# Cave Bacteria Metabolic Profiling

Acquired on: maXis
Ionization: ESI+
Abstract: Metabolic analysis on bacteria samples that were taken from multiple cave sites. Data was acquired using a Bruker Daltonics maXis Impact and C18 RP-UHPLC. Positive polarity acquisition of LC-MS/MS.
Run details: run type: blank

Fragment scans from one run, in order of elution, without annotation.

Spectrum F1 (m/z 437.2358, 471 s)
• 158.9315 → 11
• 167.0591 → 11
• 214.9176 → 19
• 232.9220 → 15
• 257.1398 → 11
• 304.7918 → 11
• 329.1930 → 16
• 330.3047 → 11
• 334.7990 → 11
• 348.7560 → 12
• 355.2114 → 17
• 356.4375 → 12
• 399.1087 → 12
• 437.2381 → 100

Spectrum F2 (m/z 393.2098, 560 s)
• 136.9305 → 6
• 138.9952 → 6
• 145.0276 → 6
• 186.9245 → 7
• 187.0034 → 6
• 197.0121 → 6
• 217.8709 → 6
• 224.0581 → 6
• 273.1482 → 6
• 303.1794 → 6
• 327.8269 → 6
• 347.1828 → 9
• 353.4185 → 6
• 393.2100 → 100

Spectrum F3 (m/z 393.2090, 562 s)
• 135.1128 → 9
• 149.0233 → 12
• 159.1186 → 9
• 182.0350 → 8
• 207.0812 → 8
• 246.0398 → 9
• 309.1792 → 10
• 311.1704 → 8
• 317.2955 → 8
• 323.2073 → 10
• 323.3396 → 9
• 326.9993 → 11
• 327.1575 → 12
• 393.2076 → 100

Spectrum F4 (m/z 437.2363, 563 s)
• 107.0900 → 3
• 141.9558 → 4
• 142.0055 → 4
• 143.9880 → 3
• 158.0848 → 4
• 182.0833 → 3
• 188.0100 → 4
• 275.9013 → 4
• 293.1707 → 4
• 299.1503 → 5
• 331.2137 → 5
• 368.1348 → 4
• 435.1460 → 4
• 437.2365 → 100

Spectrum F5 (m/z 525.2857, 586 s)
• 133.0872 → 14
• 172.1000 → 27
• 198.0260 → 14
• 211.0706 → 13
• 269.1739 → 13
• 316.1809 → 15
• 331.2125 → 19
• 345.9136 → 14
• 362.1031 → 14
• 364.8013 → 15
• 447.2708 → 13
• 484.3825 → 14
• 523.2868 → 17
• 525.2864 → 100

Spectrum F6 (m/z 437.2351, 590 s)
• 159.9772 → 11
• 177.0488 → 10
• 187.9746 → 11
• 257.1659 → 13
• 281.2090 → 12
• 281.9796 → 11
• 309.9553 → 11
• 313.1657 → 11
• 331.2209 → 14
• 347.2269 → 11
• 349.2411 → 12
• 357.1495 → 12
• 379.2971 → 12
• 437.2367 → 100

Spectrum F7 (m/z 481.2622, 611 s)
• 135.9832 → 10
• 149.0673 → 12
• 158.9633 → 10
• 169.0170 → 11
• 171.1115 → 13
• 195.0332 → 10
• 254.0998 → 24
• 283.0692 → 11
• 287.1135 → 11
• 326.9455 → 11
• 340.0274 → 10
• 343.7101 → 12
• 414.3285 → 10
• 481.2614 → 100

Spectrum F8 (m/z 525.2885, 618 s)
• 107.0468 → 12
• 159.0133 → 11
• 161.9723 → 10
• 190.1011 → 10
• 289.1074 → 11
• 301.1414 → 16
• 316.9802 → 13
• 325.1333 → 10
• 329.0406 → 12
• 329.1523 → 11
• 352.2719 → 11
• 379.2395 → 11
• 389.0653 → 11
• 525.2899 → 100

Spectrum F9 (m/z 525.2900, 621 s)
• 170.9710 → 13
• 212.0709 → 12
• 273.1675 → 13
• 299.1501 → 12
• 301.1447 → 15
• 338.9395 → 13
• 355.1953 → 12
• 369.9332 → 12
• 391.3069 → 13
• 411.0976 → 16
• 437.2049 → 13
• 483.3887 → 13
• 522.5918 → 26
• 525.2881 → 100

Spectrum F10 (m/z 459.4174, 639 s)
• 135.1152 → 11
• 137.0096 → 14
• 154.0126 → 11
• 179.1767 → 12
• 187.1474 → 12
• 255.0573 → 12
• 277.2140 → 12
• 291.1154 → 11
• 343.2276 → 15
• 386.2122 → 12
• 415.4122 → 12
• 457.4022 → 42
• 457.4429 → 11
• 459.4182 → 100

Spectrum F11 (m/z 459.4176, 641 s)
• 139.1188 → 11
• 153.0520 → 14
• 219.1254 → 11
• 221.0983 → 11
• 231.0625 → 11
• 261.2531 → 11
• 280.0340 → 11
• 301.1961 → 12
• 321.2359 → 15
• 369.1692 → 11
• 417.4232 → 11
• 457.3134 → 11
• 457.3977 → 42
• 459.4170 → 100

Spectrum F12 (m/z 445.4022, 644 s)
• 141.0928 → 9
• 149.0231 → 13
• 163.1434 → 9
• 171.0389 → 10
• 207.0305 → 9
• 229.0005 → 9
• 231.1624 → 15
• 260.0659 → 12
• 330.1598 → 9
• 375.2210 → 9
• 427.3777 → 9
• 443.2768 → 9
• 443.3394 → 21
• 445.4022 → 100

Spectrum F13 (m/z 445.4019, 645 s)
• 123.1178 → 10
• 143.0782 → 12
• 149.0202 → 10
• 161.0225 → 11
• 241.0579 → 10
• 353.1753 → 10
• 358.2327 → 9
• 364.1297 → 10
• 402.3767 → 12
• 416.5121 → 10
• 436.9059 → 9
• 443.3412 → 16
• 443.3919 → 10
• 445.4020 → 100

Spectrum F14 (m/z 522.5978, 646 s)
• 109.1010 → 7
• 139.1092 → 6
• 151.1447 → 4
• 243.0774 → 4
• 286.1476 → 5
• 298.3451 → 7
• 331.3994 → 4
• 383.2177 → 7
• 389.2023 → 5
• 477.8121 → 4
• 483.3851 → 9
• 519.3958 → 4
• 520.3354 → 5
• 522.5967 → 100

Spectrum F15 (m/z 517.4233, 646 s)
• 152.9978 → 12
• 172.0957 → 28
• 180.0318 → 12
• 230.9234 → 12
• 240.1236 → 12
• 297.2418 → 14
• 349.2304 → 13
• 377.2602 → 14
• 429.3643 → 12
• 514.4312 → 12
• 515.3506 → 12
• 515.4415 → 64
• 515.5263 → 15
• 517.4222 → 100

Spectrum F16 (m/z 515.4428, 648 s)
• 95.0955 → 14
• 155.1446 → 10
• 178.1379 → 10
• 189.0914 → 10
• 240.0890 → 14
• 275.1591 → 10
• 288.1824 → 17
• 373.2943 → 9
• 471.3842 → 14
• 473.3968 → 10
• 482.5648 → 11
• 512.4150 → 14
• 513.4262 → 32
• 515.4418 → 100

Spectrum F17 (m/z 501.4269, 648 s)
• 107.0844 → 11
• 109.1010 → 12
• 121.0127 → 18
• 122.0191 → 14
• 137.0073 → 19
• 153.0027 → 20
• 164.8004 → 11
• 171.0128 → 26
• 219.1699 → 17
• 325.8612 → 11
• 356.0355 → 11
• 428.9488 → 12
• 499.4034 → 20
• 501.4253 → 100

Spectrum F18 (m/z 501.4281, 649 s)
• 53.0045 → 9
• 121.0148 → 11
• 137.0795 → 9
• 168.1500 → 8
• 179.0758 → 8
• 186.1129 → 9
• 211.8253 → 9
• 224.1207 → 11
• 282.2241 → 13
• 375.3174 → 10
• 454.9257 → 10
• 457.4120 → 9
• 499.4055 → 29
• 501.4251 → 100

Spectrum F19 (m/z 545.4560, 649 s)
• 101.0957 → 11
• 123.1234 → 15
• 244.1171 → 10
• 254.0997 → 11
• 359.2460 → 10
• 389.3363 → 12
• 472.4055 → 10
• 485.4310 → 13
• 499.4449 → 36
• 500.4438 → 11
• 501.4253 → 14
• 511.4118 → 13
• 543.4750 → 58
• 545.4547 → 100

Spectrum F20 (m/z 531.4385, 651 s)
• 113.0583 → 12
• 177.1603 → 14
• 194.0380 → 12
• 195.1610 → 13
• 265.0356 → 13
• 302.8233 → 15
• 367.2584 → 12
• 412.9825 → 12
• 483.4105 → 22
• 484.4280 → 13
• 485.4297 → 49
• 487.4090 → 15
• 529.4580 → 96
• 531.4397 → 100

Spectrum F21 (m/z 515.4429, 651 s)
• 121.1036 → 11
• 215.0428 → 12
• 236.0201 → 14
• 246.1336 → 13
• 288.1771 → 14
• 317.2460 → 12
• 351.2563 → 12
• 453.9593 → 11
• 467.3983 → 11
• 471.4124 → 21
• 473.4308 → 12
• 512.4119 → 12
• 513.4297 → 41
• 515.4417 → 100

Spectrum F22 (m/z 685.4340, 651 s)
• 137.0096 → 11
• 172.0956 → 46
• 184.9783 → 11
• 240.0815 → 21
• 241.1846 → 9
• 249.1930 → 11
• 277.2271 → 9
• 285.0191 → 9
• 311.2942 → 12
• 351.2520 → 20
• 359.0383 → 10
• 545.3923 → 10
• 639.5277 → 11
• 685.4333 → 100

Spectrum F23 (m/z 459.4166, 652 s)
• 101.0616 → 8
• 121.0160 → 8
• 147.1192 → 7
• 149.0212 → 9
• 162.0431 → 7
• 225.0456 → 11
• 378.3690 → 7
• 415.3907 → 7
• 417.3709 → 8
• 457.3013 → 10
• 457.3320 → 8
• 457.3526 → 7
• 457.4026 → 19
• 459.4154 → 100

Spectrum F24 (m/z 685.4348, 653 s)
• 172.0960 → 27
• 240.0820 → 26
• 311.2848 → 9
• 325.2401 → 10
• 355.0718 → 11
• 359.2128 → 9
• 445.4062 → 12
• 459.4230 → 13
• 469.3838 → 10
• 482.0405 → 9
• 518.4056 → 9
• 623.5004 → 10
• 643.5402 → 9
• 685.4393 → 100

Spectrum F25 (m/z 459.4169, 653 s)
• 119.0862 → 8
• 135.1183 → 6
• 169.1615 → 7
• 191.1384 → 7
• 193.9158 → 7
• 195.0635 → 11
• 284.2708 → 7
• 289.3033 → 7
• 347.3381 → 7
• 399.3654 → 9
• 415.3969 → 10
• 457.3203 → 15
• 457.3949 → 26
• 459.4169 → 100

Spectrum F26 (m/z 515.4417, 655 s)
• 137.0067 → 8
• 168.1420 → 7
• 171.0101 → 8
• 220.8930 → 12
• 239.1227 → 7
• 287.1505 → 7
• 315.1955 → 12
• 351.2488 → 8
• 469.3962 → 9
• 471.3927 → 8
• 471.4003 → 12
• 475.4091 → 10
• 513.4279 → 19
• 515.4420 → 100

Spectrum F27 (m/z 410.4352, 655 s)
• 91.0549 → 7
• 109.1008 → 12
• 139.1151 → 7
• 141.0572 → 8
• 151.1495 → 8
• 159.1237 → 8
• 172.0931 → 12
• 184.8889 → 12
• 228.2362 → 11
• 239.1143 → 9
• 284.2844 → 9
• 323.2719 → 9
• 391.3975 → 11
• 410.4341 → 100

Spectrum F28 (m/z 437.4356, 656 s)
• 93.0709 → 35
• 109.1008 → 100
• 111.1158 → 45
• 123.1166 → 38
• 172.0995 → 36
• 184.8870 → 74
• 201.0219 → 41
• 203.0732 → 35
• 221.1544 → 35
• 221.2285 → 43
• 278.2703 → 42
• 303.2590 → 40
• 307.8315 → 35
• 437.4322 → 78

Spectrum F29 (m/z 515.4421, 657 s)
• 75.9537 → 11
• 108.8934 → 9
• 171.0388 → 9
• 205.1180 → 8
• 265.2977 → 8
• 288.1753 → 12
• 295.1175 → 8
• 403.2804 → 9
• 413.2588 → 9
• 471.4141 → 20
• 472.4099 → 15
• 513.3403 → 8
• 513.4282 → 16
• 515.4420 → 100

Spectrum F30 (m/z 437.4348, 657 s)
• 66.9826 → 61
• 95.0850 → 57
• 109.0984 → 100
• 137.1277 → 60
• 149.1314 → 70
• 151.1528 → 84
• 163.1483 → 66
• 190.1040 → 61
• 192.1846 → 63
• 197.0231 → 56
• 225.1722 → 57
• 420.4339 → 57
• 435.2247 → 59
• 437.4373 → 75

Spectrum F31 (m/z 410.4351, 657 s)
• 110.1040 → 7
• 119.0821 → 8
• 131.0746 → 8
• 146.9947 → 9
• 159.1814 → 7
• 193.2026 → 8
• 223.1099 → 10
• 228.2333 → 9
• 229.2404 → 7
• 273.1447 → 12
• 288.9522 → 9
• 319.2530 → 7
• 408.4222 → 12
• 410.4363 → 100

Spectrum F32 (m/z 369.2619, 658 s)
• 100.0789 → 9
• 116.0346 → 9
• 118.9682 → 9
• 148.9897 → 11
• 173.1510 → 9
• 184.8945 → 16
• 185.9854 → 9
• 191.1854 → 9
• 203.0394 → 10
• 207.1758 → 10
• 285.0090 → 12
• 295.7326 → 10
• 327.3591 → 11
• 369.2599 → 100

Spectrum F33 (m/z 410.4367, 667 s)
• 125.0821 → 7
• 125.0977 → 7
• 133.0621 → 7
• 144.9534 → 7
• 151.1107 → 8
• 161.0202 → 8
• 214.2489 → 13
• 217.0385 → 7
• 228.2330 → 8
• 247.0671 → 7
• 392.3323 → 7
• 408.3503 → 7
• 408.4048 → 8
• 410.4344 → 100

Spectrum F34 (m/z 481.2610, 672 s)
• 95.0861 → 6
• 109.1033 → 8
• 181.1160 → 5
• 200.2276 → 6
• 227.1357 → 6
• 267.2628 → 6
• 287.1746 → 9
• 323.2426 → 6
• 343.0354 → 5
• 381.3089 → 5
• 443.4444 → 6
• 461.4237 → 11
• 479.2498 → 9
• 481.2623 → 100

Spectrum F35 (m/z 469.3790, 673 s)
• 104.9725 → 16
• 109.0979 → 5
• 137.1376 → 4
• 141.0904 → 3
• 172.0971 → 5
• 238.9670 → 4
• 249.3122 → 4
• 287.1749 → 66
• 288.1760 → 12
• 305.1787 → 4
• 431.2861 → 4
• 467.3595 → 4
• 467.4042 → 4
• 469.3784 → 100

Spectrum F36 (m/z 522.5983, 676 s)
• 113.0014 → 5
• 121.1029 → 5
• 135.0715 → 5
• 205.0187 → 5
• 242.9044 → 5
• 270.3147 → 10
• 271.3217 → 9
• 299.3469 → 5
• 316.7934 → 5
• 404.4036 → 5
• 483.3857 → 6
• 503.4450 → 6
• 519.4020 → 6
• 522.5979 → 100

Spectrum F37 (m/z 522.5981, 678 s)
• 121.0730 → 6
• 172.0995 → 6
• 172.8478 → 7
• 179.1609 → 6
• 187.1475 → 6
• 253.2258 → 7
• 268.8256 → 6
• 310.9577 → 6
• 315.8633 → 6
• 401.4146 → 7
• 483.3980 → 7
• 505.4625 → 7
• 519.3933 → 8
• 522.5981 → 100

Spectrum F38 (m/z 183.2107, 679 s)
• 84.9432 → 10
• 98.9599 → 24
• 99.9656 → 11
• 105.0327 → 18
• 111.1136 → 10
• 114.9535 → 12
• 115.0558 → 10
• 115.9616 → 13
• 116.9727 → 100
• 121.9076 → 10
• 126.9659 → 17
• 133.9737 → 10
• 142.0694 → 11
• 143.9583 → 14

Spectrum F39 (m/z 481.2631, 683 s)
• 122.0176 → 12
• 134.1052 → 13
• 197.1349 → 12
• 207.0157 → 13
• 212.8768 → 12
• 263.9107 → 16
• 267.8716 → 14
• 299.9695 → 12
• 314.1487 → 13
• 387.0255 → 12
• 447.4270 → 13
• 461.4422 → 12
• 479.2534 → 19
• 481.2615 → 100

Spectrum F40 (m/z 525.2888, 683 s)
• 106.0825 → 9
• 150.9763 → 9
• 172.9655 → 9
• 195.0732 → 9
• 249.1490 → 9
• 253.2543 → 9
• 271.3214 → 9
• 279.1601 → 9
• 287.1799 → 10
• 313.3670 → 10
• 372.2083 → 9
• 522.5994 → 67
• 523.6029 → 39
• 525.2861 → 100

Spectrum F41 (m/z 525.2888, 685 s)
• 158.9651 → 9
• 171.0519 → 9
• 184.8919 → 10
• 211.0247 → 7
• 224.0076 → 9
• 230.1632 → 9
• 289.1721 → 9
• 375.9260 → 7
• 387.4167 → 8
• 390.3606 → 8
• 522.5969 → 40
• 523.4327 → 7
• 523.6010 → 30
• 525.2889 → 100

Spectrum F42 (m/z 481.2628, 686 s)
• 45.9180 → 7
• 98.9604 → 7
• 109.1008 → 9
• 110.1060 → 7
• 143.9617 → 8
• 172.0953 → 8
• 302.7782 → 7
• 350.7735 → 8
• 373.7125 → 9
• 381.7208 → 8
• 419.7677 → 8
• 473.4896 → 8
• 479.3382 → 7
• 481.2626 → 100

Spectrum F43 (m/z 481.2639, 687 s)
• 95.0838 → 8
• 137.1306 → 8
• 143.1164 → 8
• 145.1041 → 8
• 172.0994 → 11
• 211.0303 → 8
• 223.0950 → 8
• 240.1145 → 9
• 259.8894 → 9
• 270.0098 → 8
• 308.2015 → 8
• 335.7270 → 9
• 352.8954 → 12
• 481.2591 → 100

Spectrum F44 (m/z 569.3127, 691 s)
• 137.1375 → 12
• 175.1472 → 14
• 184.8916 → 13
• 249.9090 → 14
• 273.0067 → 12
• 293.0925 → 12
• 297.0157 → 12
• 321.2698 → 12
• 330.9147 → 14
• 357.8829 → 14
• 460.8971 → 14
• 503.7250 → 13
• 511.0349 → 12
• 569.3146 → 100

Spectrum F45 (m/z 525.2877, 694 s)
• 60.0539 → 9
• 163.0091 → 8
• 179.9038 → 8
• 186.8891 → 8
• 228.0628 → 7
• 253.8807 → 8
• 297.2487 → 8
• 347.3126 → 7
• 409.2179 → 8
• 410.7916 → 7
• 454.7089 → 9
• 522.5939 → 21
• 523.5968 → 17
• 525.2882 → 100

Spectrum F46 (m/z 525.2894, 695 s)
• 153.9855 → 9
• 201.0079 → 9
• 201.9786 → 11
• 220.9395 → 9
• 240.9624 → 8
• 249.1083 → 8
• 274.9118 → 8
• 313.9301 → 9
• 393.8162 → 9
• 414.0941 → 10
• 454.9593 → 9
• 522.5999 → 11
• 523.5952 → 13
• 525.2878 → 100

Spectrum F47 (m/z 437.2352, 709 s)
• 127.9913 → 15
• 162.0081 → 11
• 170.0060 → 11
• 227.9222 → 10
• 251.0671 → 11
• 264.8716 → 11
• 269.8666 → 11
• 283.8831 → 11
• 289.2028 → 12
• 299.7977 → 10
• 356.2235 → 10
• 357.0344 → 14
• 395.8193 → 11
• 437.2356 → 100

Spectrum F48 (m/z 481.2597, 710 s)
• 131.9774 → 14
• 156.8891 → 21
• 156.9822 → 14
• 172.0933 → 13
• 186.9213 → 13
• 248.8978 → 19
• 270.8631 → 13
• 283.8994 → 14
• 300.9031 → 13
• 304.8885 → 13
• 338.8411 → 20
• 356.3506 → 13
• 459.1367 → 13
• 481.2660 → 100

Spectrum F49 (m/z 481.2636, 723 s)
• 218.8990 → 16
• 295.0118 → 13
• 295.1938 → 13
• 296.9134 → 14
• 331.1393 → 13
• 368.9709 → 13
• 370.8596 → 13
• 371.0510 → 15
• 398.0207 → 13
• 403.1370 → 14
• 404.1473 → 14
• 416.3219 → 17
• 424.3094 → 14
• 481.2623 → 100

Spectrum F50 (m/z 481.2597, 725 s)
• 118.9759 → 11
• 147.1081 → 11
• 214.9176 → 11
• 229.0728 → 11
• 296.9509 → 13
• 328.3707 → 10
• 333.8687 → 11
• 359.3326 → 10
• 394.2425 → 10
• 405.2812 → 11
• 419.8459 → 10
• 439.2530 → 10
• 448.2683 → 10
• 481.2629 → 100

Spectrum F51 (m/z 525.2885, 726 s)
• 160.0706 → 19
• 172.0934 → 21
• 295.1621 → 17
• 301.1446 → 18
• 314.3777 → 15
• 349.9221 → 16
• 395.8623 → 17
• 402.2793 → 16
• 402.9933 → 21
• 408.8564 → 17
• 427.8463 → 17
• 433.5019 → 15
• 474.9882 → 17
• 525.2851 → 100

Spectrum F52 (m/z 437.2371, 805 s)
• 97.9703 → 12
• 102.9469 → 12
• 141.9579 → 13
• 149.0165 → 11
• 197.0261 → 11
• 231.9912 → 11
• 236.8302 → 11
• 253.2036 → 12
• 274.9680 → 15
• 288.3546 → 12
• 312.8746 → 13
• 313.2000 → 18
• 369.2077 → 11
• 437.2373 → 100

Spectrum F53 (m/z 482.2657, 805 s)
• 172.0979 → 37
• 181.0311 → 15
• 207.0300 → 16
• 218.9843 → 15
• 254.1000 → 42
• 255.1050 → 15
• 284.8649 → 15
• 290.8680 → 18
• 295.1963 → 17
• 320.2200 → 15
• 321.0422 → 16
• 408.2216 → 15
• 479.1649 → 18
• 482.2672 → 100

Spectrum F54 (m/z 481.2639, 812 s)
• 87.0483 → 14
• 130.0863 → 22
• 172.0975 → 22
• 199.0734 → 17
• 203.8670 → 15
• 236.0442 → 16
• 274.8521 → 14
• 292.9051 → 14
• 322.0219 → 14
• 351.1012 → 18
• 351.2281 → 13
• 425.2427 → 15
• 431.7605 → 17
• 481.2599 → 100

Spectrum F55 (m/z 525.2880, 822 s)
• 93.9415 → 13
• 133.0961 → 13
• 219.1043 → 14
• 263.0516 → 14
• 295.1236 → 13
• 301.0091 → 14
• 345.2515 → 14
• 362.9124 → 13
• 369.0080 → 19
• 385.0129 → 15
• 401.0311 → 13
• 407.3974 → 16
• 423.1583 → 16
• 525.2896 → 100

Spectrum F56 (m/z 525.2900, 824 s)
• 129.9524 → 13
• 205.1257 → 12
• 269.0202 → 15
• 310.9075 → 11
• 319.1277 → 12
• 320.0623 → 12
• 337.0604 → 11
• 370.3646 → 13
• 396.9572 → 14
• 416.1785 → 12
• 425.0698 → 12
• 434.9708 → 12
• 501.2730 → 12
• 525.2845 → 100

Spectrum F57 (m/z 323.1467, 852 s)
• 78.9890 → 14
• 130.0877 → 13
• 140.9816 → 13
• 159.1235 → 15
• 168.9961 → 13
• 169.9665 → 13
• 185.0888 → 13
• 197.0479 → 15
• 204.9212 → 13
• 215.1299 → 16
• 233.0759 → 16
• 251.1251 → 23
• 257.1309 → 16
• 323.1473 → 100

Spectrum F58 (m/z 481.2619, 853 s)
• 109.0987 → 8
• 156.0095 → 9
• 157.1213 → 8
• 166.2117 → 8
• 217.1639 → 8
• 221.0980 → 8
• 239.0496 → 8
• 254.1027 → 8
• 264.9315 → 8
• 276.1574 → 8
• 355.1314 → 12
• 471.9378 → 9
• 479.2683 → 8
• 481.2622 → 100

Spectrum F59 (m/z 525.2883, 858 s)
• 135.0041 → 8
• 172.0911 → 14
• 172.9885 → 9
• 187.0309 → 10
• 197.1902 → 10
• 249.1102 → 20
• 254.1021 → 12
• 295.1785 → 8
• 301.1392 → 11
• 393.2042 → 9
• 429.1537 → 9
• 522.6003 → 14
• 523.5994 → 13
• 525.2905 → 100

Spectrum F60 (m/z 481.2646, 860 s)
• 93.0691 → 11
• 98.0058 → 11
• 118.9043 → 12
• 164.9587 → 11
• 172.0944 → 28
• 183.0289 → 13
• 254.1029 → 23
• 281.1550 → 11
• 296.8584 → 13
• 301.1607 → 13
• 309.1610 → 11
• 338.2414 → 12
• 461.4330 → 14
• 481.2646 → 100

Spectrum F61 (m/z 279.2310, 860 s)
• 121.1058 → 11
• 122.0988 → 11
• 137.1004 → 11
• 149.0229 → 100
• 149.0917 → 12
• 181.0924 → 11
• 182.8917 → 11
• 194.0990 → 14
• 211.0622 → 11
• 225.0441 → 13
• 243.0374 → 13
• 265.0648 → 11
• 272.9052 → 11
• 277.1808 → 13

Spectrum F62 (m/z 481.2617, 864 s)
• 151.0176 → 11
• 164.9202 → 12
• 172.0970 → 19
• 173.0986 → 18
• 186.1132 → 12
• 201.0380 → 16
• 249.1488 → 11
• 254.1045 → 13
• 255.1047 → 11
• 275.1226 → 11
• 291.2950 → 12
• 297.1458 → 11
• 327.0847 → 11
• 481.2634 → 100

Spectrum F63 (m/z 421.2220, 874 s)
• 115.0195 → 15
• 119.0840 → 16
• 139.0739 → 15
• 148.9943 → 16
• 152.1506 → 16
• 161.1308 → 17
• 163.9998 → 15
• 174.9918 → 15
• 199.0098 → 16
• 225.2226 → 15
• 321.2909 → 15
• 353.2143 → 16
• 419.3522 → 32
• 421.2234 → 100

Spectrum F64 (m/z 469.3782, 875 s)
• 152.9953 → 9
• 153.1651 → 8
• 161.1309 → 10
• 180.9825 → 9
• 184.1275 → 9
• 184.9024 → 9
• 255.1745 → 9
• 287.1732 → 85
• 288.1736 → 23
• 305.1955 → 9
• 359.2228 → 9
• 410.4290 → 14
• 421.3618 → 9
• 469.3781 → 100

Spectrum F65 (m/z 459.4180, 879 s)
• 111.0802 → 12
• 137.0067 → 10
• 172.0229 → 10
• 227.0254 → 12
• 238.1503 → 11
• 239.9575 → 10
• 247.2075 → 12
• 282.1036 → 10
• 321.2410 → 14
• 336.9118 → 10
• 386.7593 → 11
• 457.2742 → 17
• 457.3900 → 10
• 459.4193 → 100

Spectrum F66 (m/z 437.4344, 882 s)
• 95.0993 → 41
• 135.1152 → 55
• 150.1371 → 47
• 151.1520 → 41
• 157.0842 → 41
• 167.1794 → 41
• 184.0736 → 45
• 184.8862 → 100
• 216.0232 → 46
• 233.9054 → 42
• 261.2541 → 42
• 339.2727 → 45
• 360.1692 → 45
• 437.4395 → 48

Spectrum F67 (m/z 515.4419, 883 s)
• 72.0112 → 14
• 160.9948 → 14
• 173.1301 → 18
• 187.1175 → 15
• 212.0914 → 13
• 224.1295 → 14
• 226.0620 → 15
• 315.1958 → 16
• 417.3729 → 14
• 471.4172 → 19
• 471.4696 → 15
• 473.3561 → 13
• 513.4279 → 47
• 515.4429 → 100

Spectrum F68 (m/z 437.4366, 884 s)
• 97.1030 → 59
• 128.0721 → 52
• 136.1246 → 68
• 160.9898 → 60
• 175.0079 → 62
• 184.8855 → 79
• 209.9172 → 53
• 225.0536 → 54
• 242.2725 → 65
• 244.8411 → 59
• 396.4211 → 75
• 401.4225 → 52
• 419.4181 → 53
• 437.4335 → 100

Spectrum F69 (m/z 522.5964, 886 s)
• 123.1200 → 5
• 135.1191 → 5
• 147.1152 → 4
• 155.0108 → 4
• 172.0941 → 4
• 179.1501 → 4
• 240.8297 → 4
• 298.3443 → 5
• 342.2855 → 4
• 452.3300 → 4
• 475.4511 → 5
• 483.3871 → 6
• 484.3995 → 5
• 522.5981 → 100

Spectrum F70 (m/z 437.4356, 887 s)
• 83.0468 → 60
• 107.8587 → 55
• 109.1023 → 100
• 157.0145 → 59
• 165.1680 → 56
• 179.1714 → 56
• 190.0437 → 73
• 212.1174 → 69
• 269.2265 → 62
• 273.0593 → 56
• 304.1390 → 58
• 383.0117 → 59
• 421.3607 → 57
• 435.3369 → 57

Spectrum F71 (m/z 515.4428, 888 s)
• 137.0120 → 9
• 189.1785 → 10
• 199.1043 → 10
• 217.1230 → 11
• 220.1268 → 9
• 241.1781 → 10
• 288.1819 → 13
• 399.2185 → 10
• 471.4084 → 12
• 473.4420 → 13
• 475.3976 → 10
• 513.3733 → 11
• 513.4288 → 15
• 515.4426 → 100

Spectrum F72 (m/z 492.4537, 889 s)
• 95.0837 → 50
• 113.1365 → 100
• 123.0229 → 58
• 215.1010 → 57
• 357.2365 → 70
• 380.3437 → 68
• 431.4099 → 51
• 447.2542 → 64
• 447.4158 → 69
• 453.4885 → 68
• 475.3979 → 67
• 475.4536 → 85
• 477.4647 → 63
• 490.4313 → 63

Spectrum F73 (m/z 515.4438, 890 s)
• 137.0058 → 9
• 137.0887 → 9
• 149.0236 → 8
• 151.1447 → 12
• 231.1397 → 8
• 268.2684 → 10
• 343.1318 → 8
• 469.4007 → 9
• 471.4100 → 12
• 472.4180 → 16
• 513.3782 → 13
• 513.4251 → 21
• 513.4876 → 8
• 515.4427 → 100

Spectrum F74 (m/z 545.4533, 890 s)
• 139.1170 → 19
• 182.9165 → 18
• 193.0092 → 18
• 205.2005 → 19
• 249.1207 → 22
• 327.2296 → 18
• 343.3417 → 19
• 497.4317 → 26
• 499.4431 → 39
• 500.4467 → 33
• 501.4210 → 35
• 529.4658 → 23
• 543.4699 → 62
• 545.4517 → 100

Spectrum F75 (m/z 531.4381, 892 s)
• 172.0979 → 19
• 229.0730 → 12
• 243.0717 → 11
• 282.2776 → 15
• 283.0196 → 14
• 350.7224 → 11
• 454.3329 → 11
• 473.2790 → 12
• 485.4327 → 23
• 487.2386 → 12
• 487.4088 → 16
• 529.4617 → 73
• 529.5655 → 21
• 531.4387 → 100

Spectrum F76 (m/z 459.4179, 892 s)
• 137.0094 → 10
• 151.9425 → 7
• 171.0121 → 7
• 187.1504 → 7
• 193.1281 → 7
• 211.0262 → 13
• 416.3770 → 7
• 422.3013 → 7
• 425.0057 → 7
• 456.3766 → 7
• 457.3151 → 9
• 457.3626 → 7
• 457.4073 → 16
• 459.4189 → 100

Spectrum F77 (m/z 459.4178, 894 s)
• 121.0216 → 8
• 136.0852 → 6
• 138.0703 → 6
• 159.0010 → 8
• 215.0574 → 7
• 218.7784 → 7
• 225.0420 → 11
• 336.7988 → 6
• 365.3145 → 7
• 389.3439 → 7
• 457.2677 → 10
• 457.3166 → 11
• 457.3986 → 14
• 459.4181 → 100

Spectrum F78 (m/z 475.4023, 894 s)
• 118.9944 → 21
• 121.0116 → 70
• 122.0140 → 19
• 137.0091 → 100
• 153.0036 → 47
• 155.0188 → 33
• 171.0134 → 58
• 223.1178 → 63
• 239.1138 → 29
• 373.2960 → 33
• 391.3006 → 26
• 429.3008 → 19
• 473.4283 → 47
• 475.4018 → 38

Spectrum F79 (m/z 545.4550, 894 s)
• 143.1045 → 11
• 165.1604 → 9
• 216.1422 → 15
• 397.3309 → 9
• 457.4388 → 10
• 488.4734 → 10
• 497.4313 → 13
• 499.4453 → 21
• 500.4562 → 22
• 501.4329 → 12
• 542.4456 → 10
• 543.4667 → 52
• 543.5510 → 10
• 545.4547 → 100

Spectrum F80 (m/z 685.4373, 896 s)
• 172.0975 → 26
• 213.0425 → 9
• 240.0838 → 21
• 251.1177 → 9
• 287.1682 → 10
• 297.2796 → 12
• 311.2936 → 13
• 446.3982 → 10
• 469.3855 → 10
• 547.4426 → 9
• 682.4678 → 9
• 682.6541 → 10
• 683.5416 → 15
• 685.4393 → 100

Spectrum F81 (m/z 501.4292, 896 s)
• 119.0910 → 13
• 121.0139 → 22
• 123.1148 → 13
• 137.0109 → 16
• 151.1476 → 14
• 166.0586 → 13
• 171.0160 → 18
• 204.1858 → 14
• 252.8785 → 17
• 401.3875 → 23
• 498.4759 → 18
• 499.3676 → 14
• 499.4084 → 19
• 501.4289 → 100

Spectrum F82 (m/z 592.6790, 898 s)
• 93.0750 → 7
• 97.0969 → 7
• 113.1283 → 7
• 135.1155 → 7
• 197.0095 → 7
• 251.1995 → 7
• 252.8775 → 10
• 310.3101 → 14
• 327.3455 → 7
• 328.7820 → 8
• 479.3007 → 9
• 525.2900 → 10
• 589.4725 → 7
• 592.6766 → 100

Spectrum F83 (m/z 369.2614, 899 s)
• 93.0672 → 19
• 119.1450 → 14
• 133.0850 → 16
• 169.1619 → 15
• 171.0804 → 14
• 181.1627 → 11
• 184.8914 → 13
• 215.1070 → 12
• 227.0225 → 13
• 271.9176 → 13
• 300.1347 → 19
• 327.2307 → 21
• 327.3089 → 17
• 369.2613 → 100

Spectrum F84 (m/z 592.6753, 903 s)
• 144.1574 → 7
• 172.0906 → 8
• 185.0106 → 7
• 199.0315 → 7
• 207.2100 → 7
• 310.3124 → 12
• 311.2921 → 9
• 338.3415 → 9
• 469.3730 → 9
• 525.2906 → 18
• 549.4801 → 7
• 589.4399 → 11
• 589.4765 → 13
• 592.6760 → 100

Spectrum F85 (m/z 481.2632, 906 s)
• 103.0578 → 4
• 107.9682 → 5
• 113.1302 → 5
• 170.8647 → 5
• 179.1476 → 7
• 189.0078 → 5
• 193.1557 → 5
• 291.3123 → 4
• 301.1998 → 5
• 329.2393 → 6
• 418.3401 → 4
• 479.2635 → 4
• 479.3259 → 5
• 481.2614 → 100

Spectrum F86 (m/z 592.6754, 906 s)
• 135.1176 → 7
• 172.0975 → 7
• 187.0007 → 7
• 263.0395 → 8
• 266.2862 → 8
• 281.1097 → 7
• 310.3113 → 12
• 331.1646 → 7
• 361.7557 → 8
• 469.3728 → 8
• 525.2918 → 13
• 525.4207 → 9
• 589.4983 → 8
• 592.6750 → 100

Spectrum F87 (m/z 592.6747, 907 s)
• 109.1016 → 11
• 146.9153 → 9
• 172.0256 → 8
• 184.1035 → 8
• 221.1547 → 9
• 223.1041 → 9
• 233.2373 → 9
• 310.3111 → 18
• 445.5159 → 9
• 545.4339 → 11
• 548.3769 → 8
• 575.4896 → 12
• 589.4740 → 11
• 592.6755 → 100

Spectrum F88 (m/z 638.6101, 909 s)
• 130.0833 → 14
• 163.1129 → 13
• 190.1069 → 31
• 251.0479 → 14
• 283.2639 → 97
• 284.2650 → 51
• 311.2951 → 100
• 312.2971 → 34
• 378.3154 → 13
• 466.3161 → 14
• 469.3773 → 32
• 569.3177 → 14
• 596.4776 → 14
• 638.6039 → 48

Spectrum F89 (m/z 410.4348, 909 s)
• 95.0878 → 10
• 121.0993 → 10
• 133.0942 → 11
• 149.1292 → 11
• 156.0149 → 13
• 172.0918 → 12
• 177.0916 → 11
• 198.9931 → 12
• 226.9716 → 10
• 228.2319 → 15
• 242.2447 → 15
• 345.2353 → 11
• 408.4345 → 10
• 410.4358 → 100

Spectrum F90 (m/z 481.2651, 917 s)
• 134.8198 → 7
• 137.1401 → 8
• 151.1156 → 8
• 189.1599 → 9
• 201.0308 → 8
• 210.8710 → 8
• 212.7522 → 7
• 229.0579 → 7
• 242.8517 → 9
• 284.8100 → 8
• 287.1780 → 7
• 405.0954 → 7
• 461.4507 → 7
• 481.2651 → 100

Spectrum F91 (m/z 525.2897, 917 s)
• 163.1461 → 8
• 193.1625 → 8
• 221.0514 → 12
• 280.1842 → 8
• 285.1470 → 8
• 293.2973 → 8
• 359.3479 → 7
• 359.7362 → 8
• 378.9887 → 9
• 469.3781 → 7
• 483.3952 → 13
• 522.5976 → 46
• 523.6011 → 81
• 525.2876 → 100
